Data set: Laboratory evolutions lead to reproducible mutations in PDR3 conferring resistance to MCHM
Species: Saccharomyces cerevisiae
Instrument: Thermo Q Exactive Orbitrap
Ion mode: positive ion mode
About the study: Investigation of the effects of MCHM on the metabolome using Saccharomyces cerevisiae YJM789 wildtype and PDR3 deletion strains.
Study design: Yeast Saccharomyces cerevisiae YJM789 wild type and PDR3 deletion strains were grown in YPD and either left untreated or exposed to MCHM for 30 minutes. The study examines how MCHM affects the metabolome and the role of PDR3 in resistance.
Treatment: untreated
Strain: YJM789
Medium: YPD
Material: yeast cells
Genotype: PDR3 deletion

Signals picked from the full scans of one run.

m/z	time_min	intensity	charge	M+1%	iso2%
243.146	2.20	5.3e6	1	10	-
420.173	2.20	4.7e6	1	18	-
83.061	2.22	1.4e8	-	-	-
61.041	2.22	4.3e7	-	-	-
190.083	2.22	1.3e7	1	7	-
292.114	2.22	5.0e6	1	11	-
307.080	2.22	3.5e6	2	23	-
317.146	2.23	1.1e7	1	12	-
193.082	2.23	4.2e6	-	-	-
202.119	2.23	3.2e6	-	-	-
543.242	2.24	3.6e6	1	15	5
446.189	2.27	6.7e6	1	18	-
574.247	2.28	5.4e6	1	25	5
375.151	2.28	3.4e6	1	15	-
61.041	2.31	3.8e7	-	-	-
432.173	2.31	4.5e6	1	13	-
430.194	2.31	4.1e6	1	18	-
193.068	2.32	2.1e7	2	14	-
385.129	2.32	6.7e6	1	14	-
184.074	2.32	4.6e6	1	5	-
629.289	2.34	2.8e6	1	26	-
610.284	2.35	3.8e6	1	34	7
61.040	2.36	4.3e7	-	-	-
390.162	2.36	1.4e7	1	14	-
462.183	2.36	3.7e6	1	16	-
303.145	2.38	2.8e6	-	-	-
277.140	2.39	1.4e7	1	12	-
229.130	2.39	1.2e7	1	10	-
139.074	2.39	1.1e7	-	-	-
159.587	2.39	2.8e6	-	-	-
203.151	2.40	9.0e6	1	8	-
575.281	2.42	3.6e6	2	62	-
309.138	2.43	1.2e7	1	14	-
155.073	2.43	5.9e6	2	13	-
122.071	2.43	5.8e6	-	-	-
169.097	2.43	3.6e6	-	-	-
182.093	2.43	3.3e6	-	-	-
223.989	2.43	3.2e6	-	-	-
188.074	2.43	2.7e6	-	-	-
189.160	2.44	1.7e7	1	9	-
269.161	2.44	1.6e7	1	13	-
175.144	2.44	1.4e7	1	8	-
110.021	2.44	1.3e7	-	-	-
183.611	2.44	1.0e7	2	18	-
102.034	2.44	6.2e6	-	-	-
187.144	2.44	3.6e6	2	18	-
447.184	2.44	2.9e6	-	-	-
265.112	2.46	2.6e8	1	12	4
133.060	2.46	2.1e8	1	1	-
133.561	2.46	2.6e7	-	-	-
65.061	2.46	1.8e7	-	-	-
153.573	2.46	1.4e7	2	14	-
223.075	2.46	1.3e7	1	7	4
144.048	2.46	1.3e7	1	5	-
180.137	2.46	1.2e7	-	-	-
134.058	2.46	9.6e6	-	-	-
255.145	2.46	8.7e6	1	14	-
135.084	2.46	6.4e6	-	-	-
174.088	2.46	5.6e6	-	-	-
179.129	2.46	3.8e6	-	-	-
70.066	2.46	3.5e6	-	-	-
161.129	2.46	3.4e6	-	-	-
208.647	2.46	2.9e6	-	-	-
156.077	2.47	5.1e8	1	6	-
88.064	2.47	8.5e7	1	1	-
144.605	2.47	1.4e7	-	-	-
260.197	2.47	1.1e7	1	11	-
110.072	2.47	1.0e7	1	7	-
288.203	2.47	6.6e6	-	-	-
157.074	2.47	6.2e6	-	-	-
151.116	2.47	5.6e6	2	17	-
253.130	2.47	5.6e6	-	-	-
175.110	2.47	5.1e6	-	-	-
145.170	2.47	3.8e6	-	-	-
163.595	2.47	3.0e6	-	-	-
173.116	2.48	1.4e7	2	12	-
70.066	2.48	1.1e7	1	5	-
173.129	2.48	5.4e6	-	-	-
65.563	2.48	3.7e6	-	-	-
131.104	2.48	2.8e6	-	-	-
175.119	2.50	1.2e9	1	7	-
108.577	2.50	6.9e7	1	1	-
85.574	2.50	2.8e7	-	-	-
130.602	2.50	2.1e7	-	-	-
176.117	2.50	1.8e7	1	6	-
349.231	2.50	1.5e7	1	14	-
74.061	2.50	8.7e6	-	-	-
88.565	2.50	7.1e6	-	-	-
112.087	2.50	6.9e6	-	-	-
109.079	2.50	5.9e6	-	-	-
130.098	2.50	4.7e6	1	11	-
158.093	2.50	4.1e6	1	6	-
129.090	2.50	3.6e6	-	-	-
71.571	2.50	3.0e6	-	-	-
156.070	2.50	2.8e6	-	-	-
88.064	2.51	1.0e8	1	0	-
65.061	2.51	7.3e7	-	-	-
61.041	2.51	4.4e7	-	-	-
214.635	2.52	1.2e7	2	23	-
94.574	2.54	5.8e7	1	1	-
61.040	2.54	4.5e7	-	-	-
84.081	2.54	1.9e7	1	6	-
274.187	2.54	4.8e6	1	11	-
639.328	2.54	4.7e6	2	54	-
159.113	2.54	3.6e6	2	17	-
428.262	2.54	2.7e6	1	23	-
307.083	2.54	2.7e6	2	23	-
74.061	2.55	5.3e7	1	1	-
51.058	2.55	4.9e6	-	-	-
74.562	2.55	3.7e6	-	-	-
137.598	2.55	3.3e6	-	-	-
147.113	2.56	5.1e8	1	0	-
130.087	2.56	1.3e8	1	6	-
61.040	2.56	4.1e7	-	-	-
148.116	2.56	3.5e7	1	2	-
115.087	2.56	3.2e7	1	1	-
71.571	2.56	2.3e7	-	-	-
136.590	2.56	1.0e7	-	-	-
129.103	2.56	7.2e6	1	6	-
95.076	2.56	6.5e6	-	-	-
92.085	2.56	5.6e6	-	-	-
272.172	2.56	4.8e6	1	9	-
115.589	2.56	3.0e6	-	-	-
116.071	2.58	2.7e7	1	6	-
83.061	2.59	1.3e8	1	5	-
133.097	2.59	9.3e7	1	6	1
61.041	2.59	5.0e7	-	-	-
64.017	2.59	8.7e6	-	-	-
227.114	2.59	6.6e6	1	13	-
60.045	2.59	6.3e6	-	-	-
102.067	2.59	4.2e6	-	-	-
181.095	2.59	2.7e6	-	-	-
123.595	2.60	9.5e6	-	-	-
278.664	2.60	4.6e6	2	24	-
166.108	2.60	2.9e6	2	23	-
246.181	2.62	7.6e6	1	13	-
122.587	2.62	5.9e6	-	-	-
244.166	2.62	3.2e6	1	13	-
83.061	2.63	1.2e8	-	-	-
195.124	2.63	3.2e6	2	17	-
544.773	2.64	5.8e6	2	57	-
362.709	2.64	4.9e6	2	34	-
128.071	2.66	3.0e6	1	7	-
419.233	2.67	8.4e6	2	42	-
329.164	2.67	4.7e6	2	31	-
152.105	2.67	3.0e6	2	17	-
285.120	2.67	2.9e6	-	-	-
309.666	2.69	2.4e7	2	34	-
163.108	2.69	2.2e7	1	6	-
328.193	2.69	4.6e6	2	30	-
618.325	2.69	3.6e6	1	30	-
174.118	2.69	3.4e6	2	18	-
392.222	2.70	2.4e7	2	39	-
110.021	2.70	2.0e7	-	-	-
322.672	2.70	1.6e7	2	28	-
257.125	2.70	1.1e7	1	11	-
339.664	2.70	7.2e6	2	34	-
114.061	2.70	6.3e6	-	-	-
292.674	2.70	4.1e6	2	29	-
581.815	2.70	3.9e6	2	61	-
216.627	2.71	7.6e6	2	22	-
390.212	2.71	6.4e6	2	40	-
277.656	2.71	5.8e6	2	24	-
313.175	2.71	2.7e6	2	29	-
165.101	2.73	1.2e7	2	15	-
167.111	2.73	1.1e7	2	15	-
351.183	2.73	5.4e6	2	33	-
329.194	2.73	4.7e6	1	13	-
299.172	2.73	4.4e6	2	28	-
561.763	2.74	5.8e6	2	53	-
243.109	2.74	4.0e6	-	-	-
284.136	2.74	3.5e6	-	-	-
200.619	2.74	3.3e6	-	-	-
213.099	2.75	4.0e7	1	8	-
107.053	2.75	3.0e7	-	-	-
156.077	2.75	2.1e7	-	-	-
127.566	2.75	1.2e7	-	-	-
246.156	2.75	4.4e6	1	9	-
601.297	2.75	3.9e6	2	60	-
142.572	2.75	3.8e6	-	-	-
145.577	2.75	2.9e6	-	-	-
472.228	2.75	2.9e6	2	48	-
186.616	2.77	2.0e7	2	17	-
372.224	2.77	1.2e7	1	16	-
427.230	2.77	8.6e6	2	43	-
317.664	2.77	6.7e6	2	29	-
110.021	2.78	2.1e7	-	-	-
418.723	2.78	1.6e7	2	43	-
218.150	2.78	1.2e7	1	9	-
341.686	2.78	7.7e6	2	31	-
109.579	2.78	6.3e6	-	-	-
293.651	2.78	4.1e6	2	26	-
207.621	2.78	4.0e6	2	16	-
372.206	2.78	3.9e6	2	36	-
130.092	2.78	2.8e6	-	-	-
456.233	2.78	2.7e6	2	50	-
321.172	2.79	2.8e7	2	28	-
216.614	2.79	1.4e7	2	15	-
175.119	2.79	1.2e7	-	-	-
285.654	2.79	1.2e7	2	21	-
238.618	2.79	1.1e7	2	19	-
385.196	2.79	5.8e6	2	38	-
152.093	2.79	5.7e6	2	13	-
304.162	2.79	5.2e6	1	12	16
478.252	2.79	5.2e6	2	48	-
152.585	2.79	4.1e6	-	-	-
476.229	2.79	4.0e6	1	17	-
303.178	2.79	3.6e6	-	-	-
641.337	2.79	3.3e6	1	29	-
143.579	2.79	2.8e6	-	-	-
432.220	2.79	2.7e6	-	-	-
116.574	2.81	1.6e7	-	-	-
553.292	2.81	1.4e7	2	55	-
272.640	2.81	7.1e6	2	23	-
276.156	2.81	6.7e6	1	11	-
138.582	2.81	5.3e6	-	-	-
137.087	2.81	3.7e6	-	-	-
577.786	2.81	3.5e6	2	61	-
138.090	2.81	3.4e6	-	-	-
276.167	2.81	2.9e6	-	-	-
138.587	2.81	2.8e6	-	-	-
232.141	2.82	6.6e7	1	8	-
181.095	2.82	5.3e7	2	15	-
204.135	2.82	1.2e7	1	7	-
202.611	2.82	9.8e6	2	18	-
102.571	2.82	9.6e6	-	-	-
124.584	2.82	6.1e6	-	-	-
248.161	2.82	5.8e6	1	11	-
123.084	2.82	3.9e6	-	-	-
361.183	2.83	1.5e7	1	13	3
208.617	2.83	5.9e6	2	18	-
174.088	2.85	2.2e7	2	13	-
167.092	2.85	1.2e7	2	12	-
384.206	2.85	7.9e6	2	38	-
347.168	2.85	5.6e6	1	14	-
333.177	2.85	5.4e6	1	15	-
147.588	2.85	3.4e6	-	-	-
391.202	2.86	6.1e6	2	34	-
89.507	2.86	6.1e6	-	-	-
427.710	2.86	5.6e6	2	42	-
153.095	2.86	4.1e6	2	12	-
138.066	2.86	3.3e6	-	-	-
274.638	2.86	3.1e6	2	21	-
133.585	2.87	4.5e6	-	-	-
307.649	2.87	2.8e6	2	27	-
397.675	2.87	2.8e6	2	45	-
314.656	2.87	2.7e6	2	33	-
117.577	2.89	5.4e6	-	-	-
234.145	2.89	3.8e6	1	11	-
351.675	2.89	3.0e6	2	30	-
406.207	2.89	2.9e6	2	37	-
426.720	2.89	2.7e6	2	47	-
89.507	2.90	2.0e7	-	-	-
294.641	2.90	8.1e6	2	22	-
392.204	2.90	8.1e6	2	35	-
217.604	2.90	7.9e6	2	14	-
483.244	2.90	6.3e6	2	41	-
224.611	2.90	5.7e6	2	18	-
287.645	2.90	5.7e6	2	26	-
470.236	2.90	4.0e6	2	43	-
210.608	2.90	3.8e6	2	18	-
409.188	2.90	3.3e6	2	40	-
119.523	2.93	5.8e6	-	-	-
547.766	2.93	3.8e6	2	51	-
666.831	2.93	3.1e6	2	77	-
110.021	2.94	2.5e8	-	-	-
154.990	2.94	3.6e7	1	2	-
89.507	2.94	2.5e7	-	-	-
98.513	2.94	2.4e7	-	-	-
102.034	2.94	2.2e7	-	-	-
110.522	2.94	2.1e7	-	-	-
109.023	2.94	1.4e7	1	2	-
168.082	2.94	3.9e6	2	17	-
309.646	2.94	3.8e6	2	27	-
175.090	2.94	3.4e6	-	-	-
130.534	2.95	1.2e7	-	-	-
111.040	2.95	6.6e6	-	-	-
110.521	2.95	3.1e6	-	-	-
110.519	2.95	3.1e6	-	-	-
327.142	2.95	3.1e6	-	-	-
83.061	3.02	1.0e8	1	0	-
468.699	3.02	3.9e6	2	41	-
102.034	3.06	2.2e7	-	-	-
270.821	3.06	4.6e6	3	41	-
61.041	3.07	5.2e7	-	-	-
102.067	3.07	3.3e6	-	-	-
111.040	3.09	5.9e6	-	-	-
91.505	3.09	4.1e6	-	-	-
111.520	3.10	2.9e7	-	-	-
94.046	3.10	2.2e7	-	-	-
185.984	3.10	5.9e6	-	-	-
100.012	3.10	3.8e6	-	-	-
111.021	3.11	2.1e8	1	0	6
131.534	3.11	9.7e7	1	1	5
112.018	3.11	8.9e7	-	-	-
132.532	3.11	3.7e7	-	-	-
90.508	3.11	1.9e7	-	-	-
111.522	3.11	1.8e7	-	-	-
186.981	3.11	1.4e7	1	5	14
139.988	3.11	1.1e7	1	4	39
132.036	3.11	1.0e7	-	-	-
226.012	3.11	1.0e7	1	7	38
112.520	3.11	6.6e6	-	-	-
158.986	3.11	5.6e6	-	-	-
99.513	3.11	4.3e6	-	-	-
133.033	3.11	3.7e6	-	-	-
181.015	3.11	3.6e6	-	-	-
81.521	3.11	3.4e6	-	-	-
120.026	3.11	3.1e6	-	-	-
112.519	3.11	2.7e6	-	-	-
95.045	3.13	6.3e6	-	-	-
181.989	3.13	4.5e6	1	11	59
83.061	3.14	1.2e8	-	-	-
182.985	3.14	6.0e7	1	4	57
154.990	3.14	3.8e7	1	4	42
110.522	3.14	1.9e7	-	-	-
109.522	3.14	1.5e7	-	-	-
114.559	3.14	9.4e6	-	-	-
224.012	3.14	5.8e6	1	9	-
196.017	3.14	5.1e6	1	7	34
141.959	3.14	5.1e6	-	-	-
113.964	3.14	5.1e6	-	-	-
201.991	3.14	4.4e6	-	-	-
180.990	3.14	3.2e6	1	5	15
94.046	3.15	9.3e7	1	0	-
151.036	3.15	1.7e7	1	4	14
94.546	3.15	1.1e7	-	-	-
123.041	3.15	9.8e6	1	3	15
73.533	3.15	7.1e6	-	-	-
94.547	3.15	6.6e6	-	-	-
164.067	3.15	5.5e6	1	12	14
103.549	3.15	5.2e6	-	-	-
82.538	3.15	3.8e6	-	-	-
192.062	3.15	2.9e6	-	-	-
176.436	3.18	6.9e6	3	23	-
264.151	3.18	5.5e6	2	23	-
83.061	3.19	8.6e7	-	-	-
81.521	3.19	5.7e6	-	-	-
506.909	3.19	5.0e6	3	78	-
114.018	3.19	3.8e6	-	-	-
190.980	3.21	5.2e6	1	5	57
142.590	3.21	3.3e6	-	-	-
144.982	3.21	2.8e6	-	-	-
560.927	3.23	5.3e6	3	82	-
102.034	3.25	2.9e8	1	0	2
61.041	3.25	4.5e7	-	-	-
90.527	3.25	1.7e7	-	-	-
102.536	3.26	2.6e7	-	-	-
125.987	3.26	1.2e7	1	3	-
208.040	3.26	1.1e7	1	7	-
99.532	3.26	6.0e6	-	-	-
102.533	3.26	4.4e6	-	-	-
174.999	3.26	3.3e6	-	-	-
122.548	3.27	1.2e8	1	1	2
111.040	3.27	9.5e7	-	-	-
167.013	3.27	7.6e7	1	5	1
61.041	3.27	5.8e7	-	-	-
111.537	3.27	3.8e7	1	1	2
139.018	3.27	2.6e7	1	4	1
123.049	3.27	1.3e7	-	-	-
97.992	3.27	9.1e6	-	-	-
111.541	3.27	8.5e6	-	-	-
186.019	3.27	4.9e6	1	5	-
100.029	3.27	4.2e6	-	-	-
91.024	3.27	3.8e6	-	-	-
180.045	3.27	3.0e6	1	9	-
132.050	3.29	5.9e6	-	-	-
61.041	3.30	5.6e7	-	-	-
291.479	3.30	4.3e6	3	41	-
102.067	3.31	4.0e6	-	-	-
83.061	3.34	1.0e8	-	-	-
243.151	3.35	3.4e6	2	19	-
138.108	3.39	2.7e6	-	-	-
61.041	3.43	5.1e7	-	-	-
61.041	3.45	5.4e7	-	-	-
90.527	3.46	7.6e6	-	-	-
89.507	3.46	5.7e6	-	-	-
89.507	3.65	4.1e6	-	-	-
83.061	3.66	1.0e8	1	0	-
102.067	3.69	3.6e6	-	-	-
373.925	3.69	2.7e6	2	32	-
102.034	3.81	5.3e7	-	-	-
81.521	3.81	5.8e6	-	-	-
171.993	3.81	3.2e6	1	5	-
61.041	3.82	6.3e7	-	-	-
170.022	3.82	3.2e6	1	4	-
64.017	3.83	6.3e6	-	-	-
199.988	3.85	7.3e6	1	5	-
89.507	3.85	4.2e6	-	-	-
158.962	3.85	3.3e6	-	-	-
81.521	3.88	5.3e6	-	-	-
83.061	3.89	1.3e8	1	6	-
64.017	3.89	6.9e6	-	-	-
89.507	3.89	4.1e6	-	-	-
61.040	3.92	7.7e7	1	0	-
61.040	3.96	7.0e7	1	1	-
83.061	3.98	1.7e8	1	5	-
83.061	4.04	1.8e8	1	0	-
60.045	4.08	8.0e6	1	2	-
83.061	4.12	1.7e8	-	-	-
